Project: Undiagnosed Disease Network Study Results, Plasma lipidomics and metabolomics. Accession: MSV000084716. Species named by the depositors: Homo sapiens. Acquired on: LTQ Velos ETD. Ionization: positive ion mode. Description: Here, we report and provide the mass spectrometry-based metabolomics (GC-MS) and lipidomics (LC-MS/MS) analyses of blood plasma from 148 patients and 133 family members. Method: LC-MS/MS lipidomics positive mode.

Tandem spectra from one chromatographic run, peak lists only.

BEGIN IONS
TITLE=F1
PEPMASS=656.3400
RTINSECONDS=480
389.452 7
400.219 4
440.827 5
543.496 4
544.431 4
571.395 17
580.271 4
595.282 3
596.397 6
597.434 11
598.428 7
599.385 10
600.340 39
620.293 4
621.520 9
638.468 20
639.431 100
647.994 4
END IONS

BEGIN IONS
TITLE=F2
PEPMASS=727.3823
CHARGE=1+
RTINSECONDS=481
179.034 2
217.857 2
283.107 3
313.118 5
369.182 34
383.193 2
557.205 19
613.267 80
614.270 10
669.330 100
670.335 14
727.389 5
END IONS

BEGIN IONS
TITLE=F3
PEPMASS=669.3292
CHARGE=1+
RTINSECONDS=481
181.026 17
189.031 3
227.047 3
245.094 8
283.109 11
313.120 29
339.172 3
353.188 3
369.182 100
370.186 5
383.198 3
501.144 4
557.207 54
558.209 4
613.269 97
614.273 9
669.331 46
END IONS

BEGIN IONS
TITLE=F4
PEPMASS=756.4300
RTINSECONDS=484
102.067 2
117.090 4
124.081 2
131.070 2
133.086 26
134.088 3
155.098 2
177.112 10
221.139 4
369.182 12
469.090 3
557.206 4
613.267 41
614.267 3
669.330 100
670.335 16
756.434 21
END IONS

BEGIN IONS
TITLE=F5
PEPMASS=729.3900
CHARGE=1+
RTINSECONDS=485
113.090 3
313.117 5
314.123 5
342.856 3
369.182 28
370.184 32
371.185 4
557.201 12
558.211 20
559.211 10
613.266 21
614.271 73
615.274 46
643.158 4
669.331 18
670.333 100
671.338 74
END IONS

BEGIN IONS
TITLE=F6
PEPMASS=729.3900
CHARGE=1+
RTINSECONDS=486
669.414 21
670.366 100
671.346 24
END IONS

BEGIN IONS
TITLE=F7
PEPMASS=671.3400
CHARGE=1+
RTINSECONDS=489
181.026 26
182.029 6
245.093 9
283.109 10
284.112 11
313.119 23
314.123 26
315.125 9
369.182 64
370.185 91
371.188 46
557.206 12
558.209 50
559.211 50
613.267 9
614.271 82
615.274 100
671.335 56
END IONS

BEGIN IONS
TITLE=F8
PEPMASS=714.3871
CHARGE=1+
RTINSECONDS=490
181.026 3
184.073 3
245.094 2
283.109 4
283.263 3
313.119 9
369.182 47
557.205 27
613.267 94
669.330 100
END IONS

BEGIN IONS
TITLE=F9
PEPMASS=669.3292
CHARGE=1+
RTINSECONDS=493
181.026 16
189.031 3
227.047 3
245.093 7
283.109 11
313.119 28
339.171 3
353.187 3
369.182 100
383.197 3
501.144 4
557.206 52
613.268 95
669.330 46
END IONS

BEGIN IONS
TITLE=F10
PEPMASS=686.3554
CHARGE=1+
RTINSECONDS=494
184.098 4
468.208 6
469.350 4
477.243 8
556.397 6
571.480 7
598.211 5
601.366 4
623.125 5
626.322 8
627.403 8
628.315 8
629.306 4
642.161 4
650.402 4
651.309 7
668.441 30
669.382 100
END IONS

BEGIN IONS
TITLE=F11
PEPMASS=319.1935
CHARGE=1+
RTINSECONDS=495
89.041 10
97.109 8
123.059 9
137.107 9
151.006 30
179.144 11
191.102 10
245.249 9
259.089 21
261.162 11
269.298 13
273.341 13
277.199 11
283.239 13
287.288 26
291.172 9
301.159 100
302.271 45
END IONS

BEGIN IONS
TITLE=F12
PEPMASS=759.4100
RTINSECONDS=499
184.073 3
241.062 7
245.094 11
301.156 3
371.197 5
401.208 100
402.211 15
645.295 2
701.357 33
702.360 10
END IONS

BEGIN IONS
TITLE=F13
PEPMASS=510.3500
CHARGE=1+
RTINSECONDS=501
138.997 5
184.078 19
198.063 68
313.368 2
325.228 2
396.279 3
422.475 4
425.296 4
447.105 3
449.474 4
450.375 9
451.404 4
474.375 4
475.429 5
492.400 100
493.411 41
504.242 2
END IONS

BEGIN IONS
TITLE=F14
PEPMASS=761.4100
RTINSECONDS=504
108.083 4
149.951 4
184.073 20
240.146 4
241.062 11
245.093 10
255.988 4
299.714 4
401.208 84
402.210 100
403.212 31
405.654 4
464.671 4
497.876 4
677.295 7
701.349 8
702.360 51
703.363 27
END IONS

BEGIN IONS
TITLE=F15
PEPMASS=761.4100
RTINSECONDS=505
701.586 13
702.435 100
703.378 53
END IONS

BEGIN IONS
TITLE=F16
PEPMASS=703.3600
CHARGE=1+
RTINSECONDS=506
101.059 3
189.031 27
190.034 9
241.062 31
242.066 16
243.067 3
245.093 53
246.097 30
247.098 7
301.155 2
302.159 3
401.208 68
402.211 100
403.214 37
END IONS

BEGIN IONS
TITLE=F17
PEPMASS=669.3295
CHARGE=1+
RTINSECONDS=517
181.026 18
189.031 3
227.047 3
245.094 8
283.109 12
313.120 31
339.172 3
353.188 3
369.182 100
370.185 4
383.198 4
501.143 4
557.206 53
558.207 3
613.268 96
614.273 6
669.330 43
END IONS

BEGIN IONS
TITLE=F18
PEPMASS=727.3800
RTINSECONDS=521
469.213 5
477.463 5
481.325 9
497.408 5
539.096 6
571.468 5
582.094 6
597.305 10
642.273 8
664.422 9
667.292 29
668.432 10
669.482 100
683.071 8
691.443 8
709.479 39
710.552 6
718.841 8
END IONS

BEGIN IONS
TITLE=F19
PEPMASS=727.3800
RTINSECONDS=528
425.316 9
577.525 12
595.413 10
627.406 9
629.395 10
639.468 14
642.566 13
653.367 11
666.708 13
667.429 33
668.679 20
669.368 100
681.261 11
683.457 9
691.237 13
708.654 15
709.426 51
710.303 17
END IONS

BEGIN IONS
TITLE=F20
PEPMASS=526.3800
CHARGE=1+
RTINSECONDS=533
104.107 36
105.110 11
184.073 100
185.077 34
186.077 20
507.364 7
508.366 10
526.376 22
END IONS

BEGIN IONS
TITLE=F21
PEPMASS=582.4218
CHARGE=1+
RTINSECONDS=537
98.903 5
104.107 44
184.073 48
198.226 6
258.796 6
283.263 100
362.179 7
365.717 6
453.803 6
479.498 7
506.353 12
524.368 48
526.179 19
526.255 7
END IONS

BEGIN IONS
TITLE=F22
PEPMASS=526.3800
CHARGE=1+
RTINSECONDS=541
184.031 29
185.025 10
186.034 7
506.422 5
507.405 60
508.396 100
END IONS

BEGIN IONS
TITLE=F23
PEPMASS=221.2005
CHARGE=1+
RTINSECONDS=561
111.081 6
112.922 11
115.123 4
121.147 4
147.095 12
149.051 6
151.091 11
155.117 8
161.073 15
162.056 9
163.092 23
165.159 6
175.148 35
177.229 17
179.223 23
193.217 19
203.170 100
204.197 7
END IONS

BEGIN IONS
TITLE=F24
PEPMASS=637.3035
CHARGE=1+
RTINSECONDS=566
337.077 27
363.252 6
393.132 94
413.204 12
449.230 8
469.161 22
525.251 32
581.320 100
END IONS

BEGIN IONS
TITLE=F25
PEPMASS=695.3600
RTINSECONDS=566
133.086 7
142.082 3
181.080 4
184.073 8
227.200 4
231.818 3
273.791 3
309.278 20
316.698 3
321.210 15
361.200 3
365.124 3
413.100 4
453.347 4
457.189 12
575.428 7
637.304 100
659.383 7
END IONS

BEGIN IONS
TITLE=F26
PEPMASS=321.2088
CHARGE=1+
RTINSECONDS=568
109.038 8
123.020 9
156.173 6
163.003 6
177.094 9
195.100 11
233.141 7
245.207 6
259.095 7
261.075 18
263.192 15
275.227 21
277.206 7
279.190 14
285.173 22
302.136 11
303.146 100
304.169 12
END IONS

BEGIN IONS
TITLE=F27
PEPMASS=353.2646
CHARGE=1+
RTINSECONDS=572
123.130 11
165.000 6
167.089 5
177.124 6
180.982 7
191.142 6
209.095 7
223.195 7
265.113 29
275.289 7
279.137 6
291.233 6
293.188 24
295.166 13
307.186 9
317.194 14
321.210 6
335.164 100
END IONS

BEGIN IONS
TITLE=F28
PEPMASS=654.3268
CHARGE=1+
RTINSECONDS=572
99.026 3
329.096 9
330.100 7
353.000 3
386.162 2
409.062 10
410.065 8
486.097 3
541.156 16
542.159 46
597.218 14
598.222 100
637.304 4
END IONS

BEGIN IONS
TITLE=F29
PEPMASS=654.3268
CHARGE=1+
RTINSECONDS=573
329.076 2
370.248 2
541.204 3
542.187 10
597.400 16
598.245 100
637.317 57
END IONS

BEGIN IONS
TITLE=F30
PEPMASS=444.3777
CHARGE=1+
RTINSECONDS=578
109.064 5
181.184 4
257.182 5
292.230 4
311.300 6
325.360 12
335.259 5
359.156 17
381.136 9
384.321 5
385.071 8
386.102 13
399.391 9
408.276 8
409.181 14
412.217 5
426.378 44
427.284 100
END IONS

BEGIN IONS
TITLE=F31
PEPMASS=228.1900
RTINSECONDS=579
97.111 3
109.023 3
151.056 3
175.073 39
193.105 91
210.146 13
211.093 100
END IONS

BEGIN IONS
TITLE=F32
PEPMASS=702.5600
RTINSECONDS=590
90.062 8
97.101 3
111.116 3
117.091 5
133.086 61
134.089 18
135.090 3
177.112 18
178.115 7
184.073 100
221.135 3
273.029 2
401.203 3
402.215 2
425.334 2
END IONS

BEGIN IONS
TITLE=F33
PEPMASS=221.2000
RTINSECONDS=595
111.125 4
113.050 8
121.115 5
123.152 6
125.101 9
133.024 10
136.980 6
138.157 4
147.098 6
158.962 4
161.124 22
163.060 32
175.159 11
177.115 12
192.109 3
193.213 15
203.157 100
204.158 7
END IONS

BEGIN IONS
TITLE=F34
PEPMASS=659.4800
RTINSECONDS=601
221.079 2
341.252 3
355.757 3
377.663 3
524.880 10
607.055 3
629.110 4
641.584 6
642.546 14
651.005 100
END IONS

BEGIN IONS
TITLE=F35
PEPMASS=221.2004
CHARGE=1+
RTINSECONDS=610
95.107 4
111.136 2
113.142 3
121.103 4
123.069 10
125.014 10
136.088 4
145.084 3
149.164 2
160.996 24
163.198 13
165.164 8
179.148 20
185.200 4
193.170 12
203.129 100
203.972 6
END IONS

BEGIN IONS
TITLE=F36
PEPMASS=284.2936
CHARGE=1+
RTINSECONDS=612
115.113 3
123.130 5
124.034 4
125.103 4
169.966 5
178.218 3
182.173 3
185.082 7
224.203 100
225.138 3
226.114 9
238.224 7
239.196 3
241.260 5
242.191 8
249.225 6
266.228 59
267.141 26
END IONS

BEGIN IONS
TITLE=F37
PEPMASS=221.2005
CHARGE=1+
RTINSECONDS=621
113.065 3
121.033 5
133.073 8
136.071 5
147.103 7
151.046 3
154.998 5
158.168 7
161.205 13
163.178 18
164.170 4
165.082 9
175.126 17
177.191 18
179.161 15
180.007 4
193.196 12
203.073 100
END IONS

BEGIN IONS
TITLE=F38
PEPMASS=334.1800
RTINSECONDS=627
96.994 8
101.086 8
109.048 9
113.031 9
115.016 8
137.162 5
149.077 8
167.068 7
169.006 6
171.038 8
210.254 6
212.197 7
224.192 8
238.294 6
252.270 10
299.302 20
316.371 11
317.328 100
END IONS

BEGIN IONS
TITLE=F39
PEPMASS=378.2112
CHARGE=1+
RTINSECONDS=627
90.081 30
90.896 28
95.085 29
97.064 88
99.044 94
103.977 30
113.060 39
114.066 100
115.075 33
123.081 47
130.119 28
141.090 41
210.018 31
360.253 33
END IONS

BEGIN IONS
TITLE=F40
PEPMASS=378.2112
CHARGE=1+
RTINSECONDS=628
97.007 19
99.043 19
111.042 11
112.959 25
114.930 21
123.067 14
155.058 12
157.026 17
195.085 10
248.203 17
318.159 21
320.133 10
332.264 11
334.161 13
342.197 16
343.225 29
360.181 100
361.199 93
END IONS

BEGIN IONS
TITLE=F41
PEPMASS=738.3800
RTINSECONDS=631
229.078 11
548.253 100
549.433 13
550.803 3
564.573 3
565.578 4
579.458 3
608.495 3
617.456 3
621.139 3
655.758 3
677.712 5
678.498 7
679.375 7
680.440 7
719.822 6
720.514 12
721.459 8
END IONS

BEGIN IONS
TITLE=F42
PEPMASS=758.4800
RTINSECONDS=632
90.004 5
113.118 5
133.086 16
177.114 5
184.073 100
232.070 6
281.051 10
283.264 14
299.062 10
346.351 5
355.068 8
374.206 7
483.464 5
505.232 31
561.424 6
575.430 7
580.125 5
758.473 9
END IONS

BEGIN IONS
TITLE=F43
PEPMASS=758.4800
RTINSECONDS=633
184.095 14
503.174 28
505.305 56
657.006 14
673.240 43
674.204 16
695.400 17
697.710 16
698.530 15
699.466 27
700.518 16
701.336 15
715.420 21
722.591 19
723.584 25
739.992 20
741.086 90
741.799 100
END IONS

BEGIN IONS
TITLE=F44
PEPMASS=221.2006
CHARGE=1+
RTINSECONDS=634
95.103 3
110.977 14
113.156 5
121.142 7
123.127 5
125.147 5
133.036 17
136.135 2
138.979 2
147.106 11
149.129 6
157.981 4
161.141 19
163.143 38
179.119 19
180.041 7
193.175 18
203.121 100
END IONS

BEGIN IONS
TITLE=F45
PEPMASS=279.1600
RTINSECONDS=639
95.051 3
109.125 5
123.133 5
137.077 3
148.923 29
151.174 4
165.072 3
167.030 7
191.102 4
195.030 3
203.242 4
204.973 100
219.196 11
221.129 4
233.136 6
237.173 6
243.120 12
261.113 49
END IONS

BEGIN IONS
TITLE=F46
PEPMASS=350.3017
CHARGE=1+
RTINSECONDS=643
113.015 3
123.061 3
143.071 7
144.078 6
148.976 2
169.128 3
171.024 99
218.123 100
273.139 3
287.016 4
290.153 3
292.178 4
294.333 2
313.339 3
315.145 4
331.290 10
332.215 35
333.190 16
END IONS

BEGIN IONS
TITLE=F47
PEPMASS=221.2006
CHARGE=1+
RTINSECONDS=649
111.139 7
120.991 7
125.083 4
135.959 8
145.094 4
147.171 3
149.093 4
151.144 12
161.071 20
162.132 5
163.107 11
165.183 5
177.178 20
179.184 7
185.216 4
193.223 8
203.144 100
204.198 12
END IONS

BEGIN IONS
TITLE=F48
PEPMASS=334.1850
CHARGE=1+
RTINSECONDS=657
97.025 15
99.079 11
101.006 21
109.012 17
111.068 10
113.053 18
114.985 15
123.052 14
149.038 15
155.131 10
156.933 16
167.087 14
168.994 20
171.103 27
257.069 9
299.288 25
316.283 29
317.198 100
END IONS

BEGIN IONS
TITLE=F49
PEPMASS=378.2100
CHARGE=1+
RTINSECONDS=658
99.119 25
111.082 25
113.095 27
123.061 31
157.024 60
182.097 21
198.067 29
248.272 22
293.207 22
294.311 25
298.365 32
310.328 26
337.228 37
342.405 30
343.264 40
355.182 31
360.370 100
361.243 84
END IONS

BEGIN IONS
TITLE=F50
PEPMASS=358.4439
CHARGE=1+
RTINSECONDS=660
113.072 7
122.870 5
235.956 4
242.129 4
243.069 5
263.229 4
267.198 4
269.227 4
283.271 4
295.245 5
298.187 6
300.192 6
313.237 5
314.196 4
322.993 15
331.069 5
340.222 42
341.169 100
END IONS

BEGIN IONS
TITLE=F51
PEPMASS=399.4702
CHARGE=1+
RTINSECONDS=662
199.000 19
255.126 7
267.185 5
269.180 4
281.192 3
285.017 3
295.217 3
296.311 9
299.135 100
300.176 3
311.234 10
339.261 6
342.952 4
353.332 10
355.251 3
363.240 7
381.229 29
382.238 4
END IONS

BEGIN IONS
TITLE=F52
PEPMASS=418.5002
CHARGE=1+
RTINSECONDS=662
357.439 7
358.444 100
375.449 3
376.455 40
377.458 10
END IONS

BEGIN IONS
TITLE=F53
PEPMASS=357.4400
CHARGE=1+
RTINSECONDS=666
356.432 14
357.147 11
357.288 1
357.308 1
357.329 1
357.349 1
357.368 1
357.438 100
END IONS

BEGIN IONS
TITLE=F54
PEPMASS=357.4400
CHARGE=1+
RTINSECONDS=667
113.058 13
123.063 10
136.916 11
168.977 14
209.186 17
223.173 11
225.152 25
269.142 28
283.266 25
296.171 14
297.236 26
299.241 12
311.286 30
313.366 10
321.269 35
325.206 17
339.230 100
340.341 32
END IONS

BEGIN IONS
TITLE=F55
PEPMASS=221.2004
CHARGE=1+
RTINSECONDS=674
109.134 9
111.059 5
113.142 8
123.123 10
133.066 7
143.092 4
150.197 7
161.062 25
163.087 23
164.211 8
165.114 9
175.200 26
177.035 5
179.165 8
185.095 9
189.194 5
193.171 16
203.184 100
END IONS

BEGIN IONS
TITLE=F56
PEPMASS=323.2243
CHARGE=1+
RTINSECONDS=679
123.076 8
168.167 16
169.114 7
179.074 9
195.135 5
207.126 5
209.172 6
223.148 15
235.201 14
263.206 24
265.153 22
277.266 19
279.085 6
281.282 6
287.167 13
295.272 6
305.140 100
306.130 6
END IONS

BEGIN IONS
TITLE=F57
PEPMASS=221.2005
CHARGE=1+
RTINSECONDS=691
109.045 7
111.090 7
113.067 8
121.138 5
132.992 4
151.197 7
153.118 4
159.151 8
160.047 3
161.148 11
163.187 15
165.202 11
171.170 3
175.123 18
179.160 10
180.145 6
203.143 100
204.125 10
END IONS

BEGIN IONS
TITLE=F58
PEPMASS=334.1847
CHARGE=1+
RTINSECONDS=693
97.056 43
98.946 17
101.012 30
109.062 20
111.038 21
112.990 34
115.001 31
121.162 12
122.975 16
149.040 15
155.021 14
157.076 16
167.098 16
169.034 22
171.096 38
299.239 16
316.252 32
317.121 100
END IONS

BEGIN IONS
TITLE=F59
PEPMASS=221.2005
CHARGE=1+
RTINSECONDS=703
109.109 6
113.051 5
123.146 4
125.058 10
133.049 11
137.084 4
147.156 8
151.109 7
161.029 12
163.035 23
165.017 7
175.192 14
177.176 7
179.163 9
179.943 6
185.158 5
193.141 14
203.197 100
END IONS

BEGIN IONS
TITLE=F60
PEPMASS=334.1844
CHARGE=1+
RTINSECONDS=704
97.006 31
99.071 17
100.956 42
109.060 19
111.047 21
112.949 31
115.050 30
148.983 22
156.968 13
166.986 23
168.991 26
171.176 45
257.133 17
271.078 15
274.202 15
299.056 23
316.130 34
317.130 100
END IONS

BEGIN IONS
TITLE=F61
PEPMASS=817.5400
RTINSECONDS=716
219.083 9
574.942 2
576.210 84
632.236 100
687.295 3
688.341 20
800.576 5
END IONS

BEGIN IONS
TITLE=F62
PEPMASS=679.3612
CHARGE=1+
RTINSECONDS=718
247.313 8
265.212 8
307.072 9
321.089 7
339.214 6
421.453 11
473.366 11
533.648 8
549.402 7
605.507 9
619.418 29
621.405 10
635.310 11
647.444 12
660.815 9
661.570 69
662.596 100
671.005 6
END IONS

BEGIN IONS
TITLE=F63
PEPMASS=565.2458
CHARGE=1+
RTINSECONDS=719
104.107 100
105.110 5
125.000 3
159.080 5
184.073 23
193.041 3
213.164 3
215.143 15
223.052 21
243.174 3
271.205 20
279.114 19
335.177 9
377.091 7
397.059 4
453.122 18
509.184 31
565.247 23
END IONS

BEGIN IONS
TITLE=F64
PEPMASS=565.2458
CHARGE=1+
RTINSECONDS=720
215.105 5
241.163 4
271.191 10
279.090 6
335.165 18
453.130 7
509.214 100
547.481 2
END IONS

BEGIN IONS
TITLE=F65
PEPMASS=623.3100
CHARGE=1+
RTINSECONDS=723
147.117 2
148.120 1
240.051 1
244.997 2
246.000 1
247.001 1
296.111 1
321.029 1
322.032 1
377.092 1
378.093 2
379.096 1
433.153 5
434.156 14
435.159 14
511.190 1
567.248 1
623.315 100
END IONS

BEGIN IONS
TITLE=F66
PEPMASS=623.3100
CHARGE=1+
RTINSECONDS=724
241.203 4
242.148 5
243.149 4
271.161 5
272.199 8
273.219 5
279.101 3
280.140 3
335.249 6
336.195 11
337.152 8
434.269 4
435.165 4
509.248 3
510.239 16
511.231 32
566.330 26
567.268 100
END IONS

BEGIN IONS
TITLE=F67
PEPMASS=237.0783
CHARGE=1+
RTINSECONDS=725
104.073 9
109.135 7
111.069 4
123.049 5
135.075 3
152.051 4
153.062 6
163.187 6
165.169 3
177.095 15
178.964 21
191.083 14
195.114 12
201.124 5
205.088 4
209.090 4
219.088 100
220.011 3
END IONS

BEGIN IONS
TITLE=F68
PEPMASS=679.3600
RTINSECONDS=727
176.891 8
184.170 7
293.209 7
345.261 7
379.331 6
419.416 7
491.505 7
579.594 8
581.067 8
594.482 7
603.558 9
605.453 12
619.305 14
620.284 11
621.315 14
635.497 7
661.512 59
662.570 100
END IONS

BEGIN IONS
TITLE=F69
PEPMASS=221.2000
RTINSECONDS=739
109.064 6
110.967 4
113.023 6
125.075 3
137.983 2
149.125 3
151.180 2
161.071 19
163.146 18
164.127 3
165.069 4
174.994 18
178.086 2
179.042 16
185.168 4
193.058 10
203.112 100
204.139 7
END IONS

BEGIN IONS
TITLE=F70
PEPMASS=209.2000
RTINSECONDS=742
100.091 3
113.114 5
121.065 7
123.148 3
133.091 3
135.077 11
139.178 9
149.062 45
151.058 15
152.183 5
153.041 9
163.055 10
166.983 31
172.996 7
177.163 2
182.150 23
191.090 100
191.992 8
END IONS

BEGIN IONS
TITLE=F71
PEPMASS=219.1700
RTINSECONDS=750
56.986 13
113.093 11
118.052 8
134.989 18
137.025 10
147.079 13
149.165 8
154.981 11
157.070 37
159.041 88
161.120 38
163.184 23
175.193 25
177.189 62
178.005 23
191.157 28
201.103 100
202.177 9
END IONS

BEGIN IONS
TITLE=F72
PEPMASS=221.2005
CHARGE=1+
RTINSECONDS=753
109.052 8
125.093 10
136.178 12
137.133 3
146.112 3
147.017 11
151.082 9
155.071 4
158.941 7
161.154 27
163.186 33
164.989 23
175.168 67
177.115 12
179.128 13
193.121 23
203.239 100
204.193 14
END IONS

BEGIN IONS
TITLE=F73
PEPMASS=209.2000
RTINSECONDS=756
109.045 2
110.103 2
113.042 2
123.148 3
127.027 3
135.120 2
137.109 2
139.011 6
149.017 24
151.137 13
153.136 5
163.071 13
181.099 5
182.220 7
191.058 100
END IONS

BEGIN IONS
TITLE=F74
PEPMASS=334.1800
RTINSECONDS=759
96.968 55
99.034 24
101.063 50
109.109 26
111.029 27
113.042 22
115.082 26
123.073 18
149.037 20
157.064 19
166.970 33
169.017 32
171.103 51
257.150 14
274.162 16
299.194 35
316.021 39
317.135 100
END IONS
